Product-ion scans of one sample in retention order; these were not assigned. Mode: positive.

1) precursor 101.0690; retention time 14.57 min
|m/z|Relative intensity|
|:-:|:-:|
|82.9355|237|
|101.0687|10000|

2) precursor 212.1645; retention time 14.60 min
|m/z|Relative intensity|
|:-:|:-:|
|130.0828|2539|
|145.0431|1217|
|152.0079|1164|
|162.9787|952|
|190.0034|952|
|212.1665|10000|

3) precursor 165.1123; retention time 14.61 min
|m/z|Relative intensity|
|:-:|:-:|
|83.0586|1388|
|124.0876|1473|
|125.0641|680|
|125.0813|737|
|136.1098|737|
|148.0909|1757|
|149.0829|1246|
|165.1134|10000|

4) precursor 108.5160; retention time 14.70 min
|m/z|Relative intensity|
|:-:|:-:|
|77.9971|1354|
|78.9965|303|
|82.9952|648|
|87.0022|10000|
|88.0016|427|
|90.9889|336|
|96.0072|5767|
|97.0094|385|
|98.0120|1797|
|98.9484|697|
|99.0111|484|
|99.9509|303|
|105.0123|435|

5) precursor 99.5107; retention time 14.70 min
|m/z|Relative intensity|
|:-:|:-:|
|74.9329|305|
|77.9970|1219|
|78.9975|988|
|82.9364|317|
|85.1134|475|
|87.0015|7319|
|88.0014|3611|
|90.9469|341|
|92.9455|451|
|93.0003|329|
|96.0079|4683|
|97.0076|10000|
|98.0044|1525|

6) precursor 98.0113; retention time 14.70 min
|m/z|Relative intensity|
|:-:|:-:|
|74.9346|654|
|78.9985|3037|
|86.0058|1178|
|87.0028|10000|
|87.9731|1125|
|88.0030|3691|
|95.0093|942|
|96.0074|7148|
|98.0119|2932|

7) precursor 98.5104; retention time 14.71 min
|m/z|Relative intensity|
|:-:|:-:|
|77.9966|830|
|78.9989|480|
|86.0043|1362|
|87.0013|8354|
|87.0572|428|
|88.0030|2024|
|90.9410|635|
|90.9961|493|
|92.9483|532|
|95.0089|324|
|96.0064|10000|
|97.0075|6343|

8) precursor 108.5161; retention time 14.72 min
|m/z|Relative intensity|
|:-:|:-:|
|77.9974|773|
|86.0046|421|
|87.0020|10000|
|96.0079|6421|
|98.0071|551|

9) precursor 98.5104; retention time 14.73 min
|m/z|Relative intensity|
|:-:|:-:|
|82.9933|417|
|86.0053|1222|
|87.0017|10000|
|88.0019|1619|
|88.9982|733|
|95.0094|723|
|96.0082|8135|
|97.0083|2983|

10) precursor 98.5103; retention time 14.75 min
|m/z|Relative intensity|
|:-:|:-:|
|77.9978|875|
|83.9912|324|
|86.0046|600|
|87.0025|10000|
|88.0025|1741|
|89.0059|413|
|89.9627|324|
|90.0103|344|
|90.9445|324|
|90.9853|354|
|95.0106|462|
|96.0076|6421|
|97.0087|1986|

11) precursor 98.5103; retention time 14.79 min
|m/z|Relative intensity|
|:-:|:-:|
|77.9969|950|
|86.0028|1266|
|87.0011|10000|
|88.0030|1078|
|88.0271|680|
|90.9478|598|
|96.0069|7163|
|97.0079|2812|

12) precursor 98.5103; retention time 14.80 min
|m/z|Relative intensity|
|:-:|:-:|
|77.9977|1161|
|78.9897|302|
|82.9945|378|
|86.0044|500|
|87.0017|10000|
|88.0230|869|
|90.9441|312|
|95.0106|727|
|96.0080|9697|
|97.0077|1729|

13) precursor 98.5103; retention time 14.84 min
|m/z|Relative intensity|
|:-:|:-:|
|77.9964|1381|
|86.0041|338|
|86.9659|374|
|87.0022|10000|
|90.9433|1035|
|96.0070|6650|
|97.0088|404|

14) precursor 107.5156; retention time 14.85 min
|m/z|Relative intensity|
|:-:|:-:|
|76.9981|7173|
|86.0018|2966|
|88.9515|1035|
|93.0189|10000|
|105.0290|3794|

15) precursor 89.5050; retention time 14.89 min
|m/z|Relative intensity|
|:-:|:-:|
|77.9965|1481|
|86.0047|1078|
|87.0020|10000|

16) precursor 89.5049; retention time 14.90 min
|m/z|Relative intensity|
|:-:|:-:|
|77.9968|870|
|86.0044|809|
|87.0022|10000|

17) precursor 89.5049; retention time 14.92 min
|m/z|Relative intensity|
|:-:|:-:|
|77.9962|624|
|86.0046|952|
|87.0021|10000|

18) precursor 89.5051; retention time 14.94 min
|m/z|Relative intensity|
|:-:|:-:|
|77.9970|1096|
|86.0058|505|
|87.0021|10000|

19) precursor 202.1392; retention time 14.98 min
|m/z|Relative intensity|
|:-:|:-:|
|90.9418|561|
|114.9695|1652|
|115.9798|674|
|116.9875|561|
|118.9413|4514|
|118.9657|521|
|121.9646|1107|
|128.9484|1732|
|132.9558|706|
|135.9430|617|
|136.9530|2527|
|149.9863|513|
|150.9706|666|
|158.9603|4819|
|159.9446|4026|
|159.9684|1371|
|176.9740|2703|
|177.9554|10000|
|180.9721|585|
|195.9650|7515|
|196.9648|634|
|198.1355|762|

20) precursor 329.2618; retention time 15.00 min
|m/z|Relative intensity|
|:-:|:-:|
|93.0697|1061|
|159.9772|1394|
|190.8660|1121|
|206.8935|1273|
|206.9233|1182|
|208.8781|1212|
|214.8916|1697|
|238.8948|1425|
|240.9090|1333|
|246.8616|2424|
|257.8859|1212|
|264.8764|1455|
|265.2464|1364|
|281.9216|1515|
|282.8818|3484|
|284.9159|1212|
|289.9075|1091|
|303.8813|1000|
|309.2512|1030|
|311.2963|10000|
|326.8199|1394|
|327.2079|1425|

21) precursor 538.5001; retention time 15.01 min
|m/z|Relative intensity|
|:-:|:-:|
|247.9328|1620|
|250.9102|1362|
|298.8649|874|
|309.8182|823|
|321.9281|1131|
|322.1096|848|
|348.9722|797|
|397.2253|797|
|403.7452|1105|
|433.9401|848|
|451.4927|1285|
|453.9429|874|
|498.4455|1003|
|498.4908|7324|
|498.8148|874|
|498.9903|1388|
|499.5005|900|
|507.5004|10000|
|507.9921|1722|
|508.0261|1569|
|510.0037|1825|
|516.5026|1234|

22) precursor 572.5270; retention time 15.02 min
|m/z|Relative intensity|
|:-:|:-:|
|112.9951|1863|
|149.0135|2303|
|187.9982|2255|
|292.1080|1569|
|409.7663|1814|
|495.1653|1520|
|497.4725|1814|
|515.5103|1520|
|526.5112|10000|
|527.8892|2206|
|528.0018|1912|
|528.1551|2255|
|529.5757|2009|
|530.6171|1814|
|539.5018|4019|
|539.7142|1912|
|540.5117|3333|
|543.4895|3333|
|546.1953|1617|
|548.5075|1569|
|549.5113|1863|
|570.2654|1666|

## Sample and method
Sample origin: Mus musculus
Mass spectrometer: maXis
Preparation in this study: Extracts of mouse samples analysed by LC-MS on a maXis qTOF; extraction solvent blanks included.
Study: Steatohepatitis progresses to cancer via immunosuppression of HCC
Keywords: HCC, NAFLD, NASH
Accession: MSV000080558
